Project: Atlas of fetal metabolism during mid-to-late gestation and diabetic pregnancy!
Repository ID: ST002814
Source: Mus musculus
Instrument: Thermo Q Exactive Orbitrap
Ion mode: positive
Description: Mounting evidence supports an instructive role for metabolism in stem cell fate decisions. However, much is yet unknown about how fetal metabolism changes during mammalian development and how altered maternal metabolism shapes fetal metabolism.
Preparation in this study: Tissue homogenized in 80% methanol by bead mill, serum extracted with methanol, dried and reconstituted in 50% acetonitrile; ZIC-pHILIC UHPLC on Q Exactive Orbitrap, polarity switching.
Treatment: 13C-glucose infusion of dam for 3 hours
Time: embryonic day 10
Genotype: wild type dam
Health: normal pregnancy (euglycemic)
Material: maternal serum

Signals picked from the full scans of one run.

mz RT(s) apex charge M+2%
300.982 560 2.9e4 - -
373.911 560 2.5e4 - -
443.985 560 2.3e4 - -
441.110 560 2.0e4 - -
141.091 560 1.6e4 - -
207.124 560 1.3e4 - -
139.050 560 1.1e4 - -
347.017 563 1.0e5 - -
240.925 563 7.1e4 - -
148.080 563 4.1e4 - -
338.901 563 3.4e4 - -
125.071 563 2.9e4 - -
478.834 563 2.7e4 - -
357.933 563 2.5e4 - -
380.857 563 2.3e4 - -
205.154 563 2.2e4 - -
102.055 563 1.8e4 - -
291.155 563 1.5e4 - -
257.168 563 1.1e4 - -
309.165 567 3.4e5 1 22
343.191 567 1.6e5 - -
295.149 567 1.0e5 1 22
340.181 567 8.1e4 1 -
315.185 567 7.2e4 - -
212.058 567 4.8e4 - -
349.007 567 4.0e4 - -
312.175 567 3.9e4 - -
482.169 567 2.7e4 - -
301.169 567 2.1e4 - -
316.961 567 2.1e4 - -
275.934 567 1.9e4 - -
314.931 567 1.6e4 - -
315.098 567 1.6e4 - -
379.915 567 1.3e4 - -
193.133 567 1.0e4 - -
192.159 570 2.4e5 - -
204.123 570 8.4e4 - -
104.119 570 6.0e4 - -
104.096 570 5.7e4 - -
104.079 570 4.7e4 - -
291.129 570 4.7e4 - -
205.118 570 4.4e4 - -
201.159 570 2.7e4 - -
212.074 570 2.4e4 - -
162.112 570 2.1e4 - -
160.133 570 2.1e4 - -
105.104 570 2.0e4 - -
212.111 570 1.7e4 - -
249.071 570 1.7e4 - -
725.924 570 1.6e4 - -
251.069 570 9.4e3 - -
508.002 573 2.8e5 1 -
257.153 573 1.1e5 - -
570.998 573 6.7e4 1 -
315.157 573 5.7e4 - -
331.053 573 3.9e4 - -
284.196 573 3.1e4 - -
315.016 573 2.0e4 - -
627.947 573 2.0e4 - -
525.028 573 1.9e4 - -
148.097 573 1.8e4 - -
315.060 573 1.7e4 - -
177.087 573 1.4e4 - -
214.971 573 1.3e4 - -
652.255 573 1.3e4 - -
471.005 576 2.1e5 1 16
449.076 576 1.0e5 1 -
242.641 576 6.9e4 - -
364.064 576 6.3e4 - -
434.990 576 6.1e4 - -
354.040 576 5.8e4 - -
429.979 576 4.5e4 - -
527.956 576 4.2e4 - -
104.110 576 3.1e4 - -
104.120 576 3.0e4 - -
166.086 576 2.7e4 - -
456.972 576 2.6e4 - -
529.984 576 2.4e4 - -
529.967 576 2.4e4 - -
452.017 576 2.0e4 - -
625.932 576 1.8e4 - -
337.013 576 1.5e4 - -
315.226 576 1.5e4 - -
227.211 576 1.0e4 - -
370.073 580 7.2e4 - -
265.111 580 6.5e4 - -
366.144 580 2.9e4 - -
549.938 580 1.5e4 - -
378.040 580 1.4e4 - -
221.149 583 7.8e4 - -
278.063 583 3.9e4 - -
261.037 583 2.4e4 - -
283.018 583 2.3e4 - -
201.984 583 2.0e4 - -
118.051 583 8.2e3 - -
273.147 587 1.1e5 1 -
250.038 587 8.0e4 - -
277.102 587 2.1e4 - -
191.102 587 1.8e4 - -
176.092 587 1.6e4 - -
305.097 587 1.6e4 - -
175.119 587 9.5e3 - -
198.149 587 8.6e3 - -
139.123 587 8.3e3 - -
276.155 590 2.0e5 1 -
304.161 590 1.5e5 1 -
347.017 590 7.3e4 - -
300.191 590 2.3e4 - -
206.152 590 2.3e4 - -
254.993 590 1.6e4 - -
297.916 590 1.5e4 - -
147.101 590 8.2e3 - -
218.984 594 5.6e4 - -
187.000 594 4.4e4 - -
208.982 594 2.7e4 - -
204.027 594 2.3e4 - -
260.010 594 1.9e4 - -
129.102 594 1.6e4 - -
125.038 594 1.2e4 - -
221.017 594 9.5e3 - -
128.107 594 8.8e3 - -
322.965 594 8.3e3 - -
142.948 597 1.7e5 - -
204.147 597 4.0e4 - -
262.906 597 3.0e4 - -
158.922 597 2.5e4 - -
300.891 597 2.2e4 - -
262.139 597 2.0e4 - -
116.107 597 1.9e4 - -
261.120 597 1.7e4 - -
242.999 597 1.5e4 - -
223.954 597 1.4e4 - -
148.110 597 9.9e3 - -
117.139 597 7.6e3 - -
164.930 601 3.8e4 - -
220.925 601 3.1e4 - -
203.119 601 2.9e4 - -
201.972 601 2.4e4 - -
332.055 601 2.1e4 - -
203.227 601 1.7e4 - -
236.073 601 1.3e4 - -
239.932 601 9.5e3 - -
209.092 601 9.0e3 - -
297.961 601 8.8e3 - -
303.920 601 7.4e3 - -
337.123 604 9.4e4 1 -
134.117 604 4.3e4 - -
217.950 604 3.3e4 - -
203.140 604 2.2e4 - -
193.095 604 2.1e4 - -
203.052 604 1.8e4 - -
146.165 604 1.3e4 - -
124.041 604 1.1e4 - -
342.202 604 1.1e4 - -
166.097 604 8.6e3 - -
122.081 608 6.0e4 - -
212.127 608 5.8e4 - -
205.154 608 4.7e4 - -
250.050 608 4.2e4 - -
100.123 608 3.1e4 - -
238.037 608 2.6e4 - -
128.953 608 1.9e4 - -
100.109 608 1.8e4 - -
122.006 608 1.7e4 - -
100.115 608 1.6e4 - -
410.030 608 1.1e4 - -
205.004 608 1.1e4 - -
330.072 608 9.3e3 - -
613.158 611 2.9e5 1 12
311.199 611 8.2e4 1 -
635.141 611 4.8e4 - -
212.104 611 3.4e4 - -
307.083 611 3.2e4 - -
100.102 611 2.8e4 - -
122.060 611 9.8e3 - -
158.096 611 8.7e3 - -
212.130 614 6.2e4 - -
83.086 614 3.6e4 - -
194.066 614 3.3e4 - -
112.087 614 3.2e4 - -
177.039 614 2.4e4 - -
164.920 614 2.4e4 - -
338.243 614 2.0e4 - -
128.071 614 8.3e3 - -
142.938 618 1.5e5 - -
351.102 618 8.7e4 - -
160.060 618 5.9e4 - -
198.943 618 5.5e4 - -
212.064 618 4.0e4 - -
158.912 618 3.7e4 - -
711.124 618 3.6e4 - -
370.097 618 3.6e4 - -
183.965 618 2.4e4 - -
212.074 618 2.2e4 - -
354.025 618 1.4e4 - -
101.109 618 1.1e4 - -
212.014 622 5.1e4 - -
262.887 622 4.5e4 - -
100.086 622 3.4e4 - -
244.023 622 3.4e4 - -
260.001 622 3.1e4 - -
240.905 622 2.8e4 - -
218.974 622 2.5e4 - -
202.997 622 2.0e4 - -
278.861 622 1.6e4 - -
254.939 622 1.3e4 - -
212.111 622 1.3e4 - -
117.070 622 1.2e4 - -
377.881 622 9.7e3 - -
224.128 622 7.7e3 - -
180.102 622 7.2e3 - -
133.028 625 2.6e5 - -
252.976 625 2.5e5 - -
137.983 625 2.4e5 - -
176.961 625 1.1e5 - -
257.932 625 8.9e4 - -
367.970 625 6.7e4 - -
363.015 625 6.5e4 - -
230.995 625 6.5e4 - -
212.177 625 6.1e4 - -
235.950 625 5.0e4 - -
193.988 625 4.5e4 - -
478.009 625 4.1e4 - -
250.017 625 3.8e4 - -
597.957 625 3.8e4 - -
153.957 625 3.5e4 - -
293.231 625 3.1e4 - -
372.925 625 2.7e4 - -
292.968 625 2.6e4 - -
465.924 625 2.6e4 - -
254.972 625 2.1e4 - -
487.919 625 2.1e4 - -
276.964 625 1.8e4 - -
366.908 625 1.8e4 - -
290.072 625 1.7e4 - -
273.906 625 1.6e4 - -
256.927 625 1.4e4 - -
391.957 625 1.3e4 - -
333.968 625 1.2e4 - -
174.127 625 1.1e4 - -
185.117 625 8.9e3 - -
212.127 628 7.5e4 - -
482.964 628 4.0e4 - -
235.092 628 3.9e4 - -
100.123 628 2.8e4 - -
120.957 628 1.9e4 - -
268.950 628 1.9e4 - -
179.009 628 1.7e4 - -
711.889 628 1.4e4 - -
73.274 628 1.2e4 - -
310.982 628 1.2e4 - -
173.128 628 1.0e4 - -
192.050 631 1.0e5 1 -
247.092 631 9.3e4 - -
212.011 631 5.8e4 - -
212.174 631 3.9e4 - -
293.114 631 3.3e4 - -
292.961 631 3.2e4 - -
293.039 631 2.7e4 - -
131.107 631 8.2e3 - -
201.112 631 8.2e3 - -
444.030 635 5.1e4 - -
371.019 635 4.9e4 - -
427.964 635 3.2e4 - -
205.129 635 2.2e4 - -
388.045 635 1.7e4 - -
254.161 635 1.0e4 - -
115.075 635 1.0e4 - -
282.221 635 9.6e3 - -
238.180 635 9.2e3 - -
220.182 635 9.0e3 - -
173.117 635 8.7e3 - -
198.149 635 8.4e3 - -
279.101 635 7.7e3 - -
236.112 635 7.5e3 - -
238.092 638 1.2e5 1 -
353.996 638 4.9e4 - -
315.158 638 3.9e4 - -
157.013 638 2.7e4 - -
410.946 638 2.6e4 - -
212.108 638 1.8e4 - -
369.974 638 1.7e4 - -
194.138 638 1.7e4 - -
244.117 638 1.2e4 - -
198.112 638 1.1e4 - -
167.106 638 9.4e3 - -
117.102 638 7.9e3 - -
365.206 638 7.2e3 - -
268.066 641 2.5e5 1 10
147.029 641 1.8e5 1 -
213.071 641 1.6e5 1 -
175.023 641 1.1e5 1 -
296.097 641 1.0e5 1 -
139.002 641 7.1e4 - -
122.027 641 6.7e4 - -
224.076 641 5.7e4 - -
334.964 641 5.5e4 - -
164.128 641 4.3e4 - -
129.018 641 4.1e4 - -
314.053 641 3.4e4 - -
214.980 641 2.9e4 - -
300.065 641 2.1e4 - -
136.042 641 1.1e4 - -
325.143 641 1.0e4 - -
226.107 641 8.7e3 - -
354.284 641 7.6e3 - -
407.042 645 2.9e5 1 22
256.030 645 2.0e5 1 14
315.079 645 1.7e5 1 -
218.026 645 1.4e5 1 -
274.040 645 8.5e4 1 12
407.029 645 7.3e4 - -
410.052 645 3.9e4 - -
408.032 645 3.5e4 - -
256.042 645 3.1e4 - -
429.011 645 2.9e4 - -
272.007 645 2.4e4 - -
423.007 645 1.8e4 - -
430.014 645 1.6e4 - -
234.000 645 1.2e4 - -
175.144 648 5.2e4 - -
313.033 648 3.4e4 1 -
429.024 648 3.1e4 1 -
505.006 648 1.6e4 - -
293.989 648 1.1e4 - -
402.226 648 1.0e4 - -
444.987 648 8.9e3 - -
207.061 648 8.5e3 - -
236.998 651 9.9e4 1 9
133.079 651 3.8e4 - -
354.006 651 2.4e4 1 -
252.971 651 1.7e4 - -
341.002 651 1.1e4 - -
332.054 651 7.5e3 - -
146.117 651 7.4e3 - -
278.011 654 4.1e4 1 -
133.114 654 3.8e4 - -
213.120 654 3.3e4 - -
133.137 654 2.7e4 - -
133.103 654 2.1e4 - -
133.102 654 1.5e4 - -
258.980 654 1.2e4 - -
357.249 654 1.2e4 - -
299.993 654 1.1e4 - -
133.108 654 1.1e4 - -
257.149 654 1.0e4 - -
133.118 654 9.9e3 - -
334.974 654 8.4e3 - -
445.069 654 6.8e3 - -
140.021 654 6.0e3 - -
123.117 654 5.2e3 - -
115.087 658 3.3e5 1 -
134.100 658 2.8e5 1 4
344.184 658 3.4e4 - -
163.107 658 3.2e4 - -
177.087 658 2.2e4 - -
347.093 658 1.7e4 - -
347.105 658 1.6e4 - -
369.074 658 7.4e3 - -
253.055 658 5.9e3 - -
136.076 658 5.8e3 - -
375.988 658 5.8e3 - -
426.090 658 5.4e3 - -
155.079 661 1.2e5 1 -
133.056 661 2.8e4 - -
177.061 661 2.2e4 - -
196.093 661 1.3e4 - -
171.053 661 1.1e4 - -
195.059 661 9.8e3 - -
253.096 661 9.3e3 - -
116.037 661 7.1e3 - -
252.063 661 6.3e3 - -
343.114 668 9.4e3 - -
171.993 672 5.8e3 - -
218.149 672 4.3e3 - -
189.134 675 8.1e4 - -
280.263 675 4.7e4 - -
161.120 675 1.4e4 - -
161.074 679 3.0e4 - -
404.174 679 2.7e4 1 -
161.150 679 2.6e4 - -
281.086 679 2.0e4 - -
161.135 679 1.9e4 - -
161.181 679 1.8e4 - -
212.105 679 1.3e4 - -
375.136 679 1.0e4 - -
265.150 679 9.9e3 - -
161.137 679 7.1e3 - -
224.123 679 6.3e3 - -
287.002 679 5.6e3 - -
347.016 679 5.4e3 - -
330.072 679 5.4e3 - -
250.994 679 4.5e3 - -
116.002 679 3.4e3 - -
271.226 679 3.3e3 - -
183.110 682 1.1e5 1 -
266.966 682 6.2e4 1 7
205.092 682 3.2e4 - -
283.992 682 3.1e4 - -
372.215 682 2.3e4 - -
